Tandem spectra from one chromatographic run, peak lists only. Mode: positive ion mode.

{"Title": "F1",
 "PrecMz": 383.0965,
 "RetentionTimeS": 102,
 "moz": [85.020,145.047,163.061,164.926,169.122,169.974,175.028,179.080,183.224,220.054,221.070,223.133,224.099,225.080,225.104,227.091,228.010,233.065,240.065,247.094,249.096,255.118,312.187,329.094,331.128,331.228,339.140,357.025,365.074,371.053,381.108,383.097],
 "abundance": [0.10,0.11,0.06,0.09,0.08,0.05,0.09,0.03,0.03,0.14,0.06,0.06,0.15,0.09,0.11,0.05,0.10,0.09,0.11,0.11,0.11,0.10,0.07,0.09,0.03,0.18,0.05,0.07,0.10,0.05,0.18,1.00]}

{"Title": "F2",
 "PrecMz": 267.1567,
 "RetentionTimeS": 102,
 "moz": [119.082,149.097,165.051,177.154,178.991,224.123,227.087,231.019,244.993,245.064,246.995,248.239,249.149,249.194,251.196,265.148,267.154],
 "abundance": [0.16,0.16,0.15,0.25,0.19,0.18,0.14,0.08,0.17,0.19,0.17,0.16,0.17,0.07,0.22,0.14,1.00]}

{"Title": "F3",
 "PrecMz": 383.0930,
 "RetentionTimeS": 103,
 "moz": [149.039,164.056,185.038,185.065,195.027,195.047,199.094,221.051,223.088,225.077,225.115,233.063,235.051,270.054,275.065,289.081,327.016,331.039,331.213,363.151,364.092,381.128,383.097],
 "abundance": [0.08,0.10,0.23,0.04,0.11,0.13,0.12,0.12,0.15,0.11,0.08,0.12,0.11,0.07,0.08,0.15,0.10,0.07,0.08,0.07,0.10,0.13,1.00]}

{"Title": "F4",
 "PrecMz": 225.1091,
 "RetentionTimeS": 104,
 "moz": [105.040,123.085,127.115,131.076,143.091,167.071,179.035,217.074],
 "abundance": [0.75,0.94,0.49,1.00,0.62,0.81,0.81,0.85]}

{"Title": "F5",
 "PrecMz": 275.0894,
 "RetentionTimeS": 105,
 "moz": [133.147,157.092,159.193,160.040,163.075,218.074,233.116,240.126,247.041,248.163,251.084,257.101,263.117],
 "abundance": [0.35,0.69,0.33,0.63,0.85,1.00,0.93,0.78,0.59,0.26,0.98,0.65,0.65]}

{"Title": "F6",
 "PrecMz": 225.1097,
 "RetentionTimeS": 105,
 "moz": [105.036,151.032,163.122,165.030,197.082,206.090,209.147,209.183,218.960,219.064,225.109],
 "abundance": [0.10,0.10,0.11,0.07,0.07,0.10,0.07,0.08,0.08,0.08,1.00]}

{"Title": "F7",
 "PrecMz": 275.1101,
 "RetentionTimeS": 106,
 "moz": [167.068,186.092,197.012,198.010,217.099,236.099,244.063,245.102,252.867,273.005,273.140,273.168,275.109],
 "abundance": [0.08,0.16,0.14,0.16,0.15,0.11,0.12,0.10,0.04,0.13,0.09,0.15,1.00]}

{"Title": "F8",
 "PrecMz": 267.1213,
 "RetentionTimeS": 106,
 "moz": [109.107,163.007,163.032,179.044,179.062,193.185,195.068,233.186,249.132,250.096,250.157,265.145,265.165],
 "abundance": [0.61,0.76,0.57,1.00,0.52,0.61,0.61,0.15,0.57,0.66,0.40,0.48,0.76]}

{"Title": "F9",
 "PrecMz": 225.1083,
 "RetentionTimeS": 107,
 "moz": [149.090,153.074,178.992,189.127,207.090,207.139,221.866,225.110],
 "abundance": [0.13,0.10,0.03,0.11,0.11,0.11,0.12,1.00]}

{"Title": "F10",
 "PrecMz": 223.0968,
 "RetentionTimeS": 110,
 "moz": [97.963,118.007,157.061,163.070,196.137,198.966,221.077],
 "abundance": [1.00,0.16,0.27,0.84,0.69,0.73,0.54]}

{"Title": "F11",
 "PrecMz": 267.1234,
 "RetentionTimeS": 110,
 "moz": [99.042,113.098,117.984,139.079,206.043,245.007,245.023,245.046,249.085,265.232],
 "abundance": [0.75,0.51,0.68,0.82,0.88,1.00,0.69,0.93,0.56,0.53]}

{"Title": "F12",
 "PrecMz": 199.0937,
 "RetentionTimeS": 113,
 "moz": [95.081,106.039,135.071,140.040,164.089,165.089,180.070,181.086,181.125,181.153,183.097,183.143,197.050,199.092],
 "abundance": [0.10,0.06,0.17,0.09,0.08,0.12,0.09,0.09,0.12,0.16,0.11,0.09,0.10,1.00]}

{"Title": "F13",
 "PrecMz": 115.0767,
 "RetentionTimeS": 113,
 "moz": [97.063,105.008,115.075],
 "abundance": [0.14,0.12,1.00]}

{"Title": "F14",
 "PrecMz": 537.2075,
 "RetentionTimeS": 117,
 "moz": [114.056,139.039,187.095,197.014,212.069,223.085,225.114,226.124,249.076,258.038,261.095,265.098,291.064,291.083,305.154,319.973,325.188,336.706,336.993,337.103,337.273,337.305,337.965,338.037,338.107,339.107,340.098,340.231,353.017,365.090,365.134,366.138,367.153,389.023,449.771,519.177],
 "abundance": [0.04,0.02,0.03,0.01,0.02,0.07,0.11,0.02,0.02,0.02,0.02,0.02,0.02,0.02,0.03,0.01,0.03,0.01,0.03,1.00,0.02,0.01,0.02,0.03,0.24,0.03,0.01,0.02,0.01,0.02,0.03,0.04,0.01,0.02,0.01,0.01]}

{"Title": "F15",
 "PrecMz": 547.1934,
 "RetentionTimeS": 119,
 "moz": [139.047,163.051,165.048,166.058,196.954,213.040,233.043,233.083,234.087,250.917,260.075,275.086,275.118,291.052,292.045,296.269,311.096,325.176,331.170,332.145,333.165,337.104,337.206,338.110,338.318,348.164,350.122,368.145,383.182,423.108,459.131,523.328,526.987],
 "abundance": [0.02,0.02,0.02,0.01,0.02,0.02,0.01,0.15,0.03,0.01,0.01,0.01,0.02,0.01,0.01,0.01,0.01,0.01,0.02,0.01,0.01,1.00,0.01,0.18,0.02,0.01,0.01,0.01,0.01,0.01,0.02,0.01,0.01]}

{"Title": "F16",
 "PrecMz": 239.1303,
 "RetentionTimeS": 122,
 "moz": [105.036,111.022,116.981,117.089,153.929,163.040,163.073,164.079,164.161,181.152,192.067,222.122],
 "abundance": [0.33,0.19,0.19,0.16,0.04,0.07,1.00,0.24,0.03,0.14,0.11,0.09]}

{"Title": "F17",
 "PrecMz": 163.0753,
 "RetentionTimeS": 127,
 "moz": [105.040,122.024,163.072],
 "abundance": [0.14,0.09,1.00]}

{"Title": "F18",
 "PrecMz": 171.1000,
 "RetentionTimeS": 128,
 "moz": [79.056,113.064,125.052,126.064,140.021,171.099],
 "abundance": [0.06,0.12,0.05,0.13,0.04,1.00]}

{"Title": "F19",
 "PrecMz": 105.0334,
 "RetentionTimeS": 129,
 "moz": [104.105,105.014,105.033,105.068],
 "abundance": [0.04,0.30,1.00,0.14]}

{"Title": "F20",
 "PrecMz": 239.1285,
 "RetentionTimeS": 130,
 "moz": [105.031,106.030,109.095,111.080,117.094,125.048,137.102,145.103,160.037,162.981,163.076,164.084,169.087,173.976,178.081,188.917,195.089,221.113],
 "abundance": [0.17,0.24,0.22,0.21,0.50,0.22,0.13,0.20,0.25,0.21,1.00,0.12,0.09,0.08,0.05,0.07,0.13,0.16]}

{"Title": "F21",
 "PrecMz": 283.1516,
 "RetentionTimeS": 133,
 "moz": [87.080,93.070,94.064,95.050,95.080,105.033,110.106,127.074,135.115,151.099,163.144,165.167,167.144,177.117,177.167,181.051,185.080,193.119,194.052,200.093,203.114,205.043,225.107,237.153,241.251,247.105,247.238,259.032,263.090,265.148,265.220,265.255,266.141,267.160,281.095,283.149],
 "abundance": [0.15,0.12,0.13,0.10,0.10,0.09,0.08,0.13,0.14,0.12,0.12,0.11,0.08,0.10,0.18,0.11,0.09,0.13,0.09,0.13,0.13,0.11,0.10,0.12,0.08,0.10,0.24,0.14,0.19,0.18,0.10,0.20,0.14,0.09,0.20,1.00]}

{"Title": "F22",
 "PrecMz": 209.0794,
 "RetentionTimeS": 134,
 "moz": [105.019,105.035,113.965,121.106,123.045,125.092,149.028,149.062,154.083,166.053,182.089,190.130,209.077],
 "abundance": [0.06,0.04,0.03,0.04,0.05,0.05,0.09,0.18,0.05,0.02,0.03,0.04,1.00]}

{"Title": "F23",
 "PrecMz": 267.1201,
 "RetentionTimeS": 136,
 "moz": [99.038,151.036,178.060,179.083,185.082,193.191,215.023,219.120,227.208,241.941,247.224,249.075,251.172,265.016,265.120,267.118],
 "abundance": [0.13,0.15,0.22,0.18,0.19,0.29,0.11,0.23,0.15,0.17,0.29,0.17,0.15,0.15,0.18,1.00]}

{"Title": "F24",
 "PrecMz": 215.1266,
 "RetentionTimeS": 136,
 "moz": [137.067,139.072,168.065,179.055,197.102,198.155,199.136,215.124],
 "abundance": [0.18,0.41,0.24,0.20,0.24,0.25,0.26,1.00]}

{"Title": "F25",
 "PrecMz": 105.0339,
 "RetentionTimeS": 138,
 "moz": [105.032,105.073],
 "abundance": [1.00,0.13]}

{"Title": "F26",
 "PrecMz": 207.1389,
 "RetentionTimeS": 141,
 "moz": [105.031,107.077,109.065,119.087,121.107,123.122,145.105,147.125,150.103,151.043,176.025,182.047,189.123,197.004,201.988,203.073],
 "abundance": [1.00,0.39,0.52,0.50,0.12,0.53,0.25,0.39,0.44,0.34,0.50,0.29,0.36,0.44,0.39,0.59]}

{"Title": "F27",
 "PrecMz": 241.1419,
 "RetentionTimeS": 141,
 "moz": [95.088,97.063,105.032,109.061,126.058,127.040,132.100,162.062,163.075,164.006,164.084,165.131,169.054,197.130,221.112,223.117,224.099,224.138,225.155,241.145],
 "abundance": [0.11,0.08,0.07,0.08,0.16,0.08,0.09,0.07,0.12,0.09,0.14,0.08,0.10,0.23,0.07,0.06,0.07,0.06,0.08,1.00]}

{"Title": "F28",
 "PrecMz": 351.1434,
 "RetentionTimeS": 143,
 "moz": [99.100,111.024,127.110,129.066,161.053,162.064,177.084,178.076,181.050,193.079,195.080,209.045,209.074,221.098,227.096,235.088,257.080,261.063,269.025,283.089,283.226,310.217,313.094,313.159,315.077,315.124,317.033,317.139,329.063,333.139,333.281,334.124,334.148,347.035,349.153,349.185],
 "abundance": [0.22,0.22,0.26,0.27,0.25,0.23,0.22,0.24,0.25,0.24,0.20,0.28,0.40,0.31,0.37,0.21,0.21,0.20,0.22,0.54,0.23,0.24,0.24,0.22,0.32,0.45,0.22,0.21,0.34,0.97,0.22,0.24,0.22,0.20,0.80,1.00]}

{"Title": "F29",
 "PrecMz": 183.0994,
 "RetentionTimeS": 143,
 "moz": [85.065,95.069,107.955,113.950,113.967,121.064,140.031,155.050,156.104,159.949,164.068,165.075,167.057,167.113,177.959,183.096],
 "abundance": [0.26,0.37,0.20,0.16,0.32,0.21,0.16,0.15,0.22,0.18,0.19,0.34,0.10,0.25,0.30,1.00]}

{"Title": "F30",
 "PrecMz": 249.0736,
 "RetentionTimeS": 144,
 "moz": [95.077,105.065,153.095,179.995,199.982,216.054,231.061,238.995,249.073],
 "abundance": [0.23,0.12,0.20,0.24,0.13,0.16,0.25,0.23,1.00]}

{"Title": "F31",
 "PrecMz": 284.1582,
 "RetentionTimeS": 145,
 "moz": [85.067,119.089,122.108,123.054,135.083,157.126,160.073,167.135,168.115,173.125,181.069,189.091,191.169,194.107,205.014,207.122,209.124,209.155,221.052,222.019,231.121,233.061,247.041,247.246,249.140,251.119,252.015,265.128,265.251,266.146,267.070,267.123,267.166,268.070,282.181,284.160],
 "abundance": [0.21,0.17,0.26,0.19,0.15,0.21,0.20,0.15,0.13,0.16,0.14,0.15,0.16,0.14,0.21,0.23,0.32,0.21,0.13,0.21,0.17,0.14,0.15,0.20,0.13,0.15,0.14,0.38,0.31,0.24,0.18,0.18,0.22,0.17,0.18,1.00]}

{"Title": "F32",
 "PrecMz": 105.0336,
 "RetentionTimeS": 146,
 "moz": [105.035],
 "abundance": [1.00]}

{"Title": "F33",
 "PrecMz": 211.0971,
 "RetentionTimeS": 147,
 "moz": [105.033,106.037,149.016,149.061,150.062,150.951,193.077,195.098,211.093],
 "abundance": [1.00,0.23,0.09,1.00,0.37,0.02,0.20,0.16,0.52]}

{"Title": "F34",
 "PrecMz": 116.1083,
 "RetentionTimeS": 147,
 "moz": [115.040,115.068,116.108],
 "abundance": [0.30,0.17,1.00]}

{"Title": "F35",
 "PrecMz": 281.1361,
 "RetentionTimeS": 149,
 "moz": [85.108,95.088,96.939,106.023,109.065,119.076,129.090,135.120,142.099,155.106,159.124,161.084,167.032,175.082,178.105,185.160,189.056,201.020,205.085,211.944,221.220,223.108,245.217,246.153,246.243,247.139,248.023,251.086,251.115,251.137,264.119,265.143,265.243,279.104,279.140,281.135],
 "abundance": [0.04,0.06,0.03,0.04,0.04,0.03,0.03,0.04,0.03,0.03,0.04,0.03,0.04,0.04,0.04,0.03,0.04,0.04,0.05,0.05,0.03,0.05,0.05,0.05,0.04,0.07,0.03,0.04,0.07,0.03,0.04,0.11,0.03,0.07,0.05,1.00]}

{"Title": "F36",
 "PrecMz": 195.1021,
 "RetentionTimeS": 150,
 "moz": [96.057,120.078,136.079,148.086,149.098,167.102,176.069,177.086,195.099],
 "abundance": [0.34,0.21,0.40,0.22,0.22,0.18,0.20,0.22,1.00]}

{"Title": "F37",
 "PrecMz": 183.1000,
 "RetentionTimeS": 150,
 "moz": [95.049,95.080,99.041,120.958,123.074,125.083,139.069,141.959,155.108,156.069,159.917,159.951,159.964,165.095,179.993,183.099],
 "abundance": [0.17,0.13,0.17,0.23,0.10,0.17,0.16,0.11,0.17,0.15,0.10,0.13,0.18,0.28,0.20,1.00]}

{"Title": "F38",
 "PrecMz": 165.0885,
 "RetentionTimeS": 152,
 "moz": [100.995,105.037,106.041,107.051,119.071,121.109,136.070,143.998,161.988,163.008,165.087],
 "abundance": [0.12,0.15,0.14,0.14,0.10,0.07,0.09,0.11,0.12,0.06,1.00]}

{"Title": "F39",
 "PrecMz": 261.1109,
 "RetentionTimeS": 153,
 "moz": [122.122,163.112,165.090,173.062,178.991,179.042,181.115,182.845,185.118,187.033,187.072,197.025,198.143,203.071,215.126,221.071,223.173,224.116,242.068,243.145,245.076,245.110,245.128,257.970,258.250],
 "abundance": [0.47,0.83,0.52,0.53,0.43,0.50,0.73,0.18,0.54,0.41,1.00,0.42,0.57,0.45,0.37,0.51,0.71,0.48,0.51,0.21,0.40,0.27,0.56,0.32,0.56]}

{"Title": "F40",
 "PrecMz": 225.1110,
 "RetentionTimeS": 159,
 "moz": [90.926,95.047,97.099,99.033,99.044,107.086,109.068,121.035,121.062,121.103,123.115,125.073,125.088,127.081,135.060,141.078,142.987,149.100,164.117,165.051,165.128,173.120,191.114,207.183,209.091,209.158,212.957,216.094,223.098,223.133,225.113],
 "abundance": [0.04,0.05,0.02,0.16,0.12,0.14,0.08,0.12,0.09,0.06,0.10,0.08,0.07,0.09,0.02,0.08,0.06,0.09,0.07,0.08,0.09,0.10,0.08,0.04,0.08,0.07,0.05,0.08,0.04,0.07,1.00]}

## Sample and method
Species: Homo sapiens
MS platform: maXis
This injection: clinical group: deceased; extract: 80% methanol; material: skin swab; method: reverse phase C18, positive ESI, maXis II; treatment: decomposition of donor body outdoors
Study: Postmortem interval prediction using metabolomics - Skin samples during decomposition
